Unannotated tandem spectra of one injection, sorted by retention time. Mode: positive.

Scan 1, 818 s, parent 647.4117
strong (>30%): 647.4210
medium (5-30%): 535.2972 479.2379 591.3671 423.1732 536.3115 480.2369
weak (<5%): 645.5317 367.1164 592.3674 195.1020 291.0840 159.1180

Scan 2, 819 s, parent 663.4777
strong (>30%): 495.2635 439.2026 551.3280
medium (5-30%): 496.2675 607.3947 552.3334 647.4203 383.1384 440.2003 576.4602 497.2534 421.2675 591.3588 535.2959 608.3942 577.4677 479.2412 327.0781

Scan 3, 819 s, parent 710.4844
strong (>30%): 599.4982 134.9806 647.4193 551.3265 600.5048 597.4844 495.2664 591.3597
medium (5-30%): 263.2379 607.3953 337.2739 595.4650 648.4271 95.0854 535.2932 454.2960 596.4739 592.3622

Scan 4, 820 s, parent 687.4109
strong (>30%): 687.4163 685.4338 575.5029
medium (5-30%): 573.4846 313.2716 574.4894 576.5102 135.1157 261.2215 414.3072 263.2372 169.0227 239.2360 109.0999
weak (<5%): 337.2660 149.1292 339.2743 123.1155

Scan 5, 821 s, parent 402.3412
strong (>30%): 137.0591 177.0899
medium (5-30%): 402.3464 138.0662 150.0658 136.0503 149.0962 163.0742 178.0924 107.0464 206.1270 191.1047 122.0989
weak (<5%): 123.0803 108.0567 255.1084 373.9811 81.0674

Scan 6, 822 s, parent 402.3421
strong (>30%): 137.0586 177.0902
medium (5-30%): 138.0657 136.0496 402.3475 150.0662 178.0951 109.0626 191.1071 149.0604 163.0753
weak (<5%): 159.0796 151.0735 108.0557

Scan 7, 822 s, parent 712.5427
strong (>30%): 599.5029 414.3052 600.5008
medium (5-30%): 647.4245 263.2342 134.9806 597.4778 608.3834 339.2725 321.2576 337.2761 95.0852 415.3033 591.3650 169.0273 245.2257 137.1343 601.5085

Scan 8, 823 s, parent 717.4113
strong (>30%): 669.4045 702.4011 670.4081 703.4064
medium (5-30%): 497.2772 402.2875 671.4122 228.1489 416.2980 688.4228 498.2827 704.4043 687.4190 482.2507 403.2925 514.2490 441.2184 481.2484

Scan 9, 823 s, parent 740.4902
strong (>30%): 647.4210 591.3604 535.2969 592.3651 648.4256
medium (5-30%): 509.2432 536.3011 479.2292 625.3649 453.1861 695.4456 649.4336 565.3062 639.3909 647.3197 570.3318 649.3943 225.0397

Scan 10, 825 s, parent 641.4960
strong (>30%): 237.2214 145.0592 266.2474 294.2432
medium (5-30%): 381.2771 312.2556 238.2253 399.2840 163.0702 106.0481 267.2458 295.2453
weak (<5%): 219.2070 382.2797 146.0618 97.0985 400.2884 313.2549

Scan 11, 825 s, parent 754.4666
strong (>30%): 583.3207 639.3790 527.2535 695.4412 584.3209 640.3869
medium (5-30%): 528.2554 647.4172 591.3629 696.4441 418.2286 535.3041 509.2546 641.3823 648.4236 459.2689 474.2971 174.1369

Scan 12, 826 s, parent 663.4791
strong (>30%): 495.2651 421.2670 576.4575 551.3273
medium (5-30%): 439.2030 496.2701 334.2364 607.3991 577.4555 128.0296 645.4828 552.3334 422.2703 440.2066 383.1405 497.2696 608.3972 601.4969

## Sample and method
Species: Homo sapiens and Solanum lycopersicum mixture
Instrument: maXis
Material: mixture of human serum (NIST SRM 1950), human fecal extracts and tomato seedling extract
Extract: 70/30 methanol/water, SPE Oasis HLB
Serum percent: 0
Study: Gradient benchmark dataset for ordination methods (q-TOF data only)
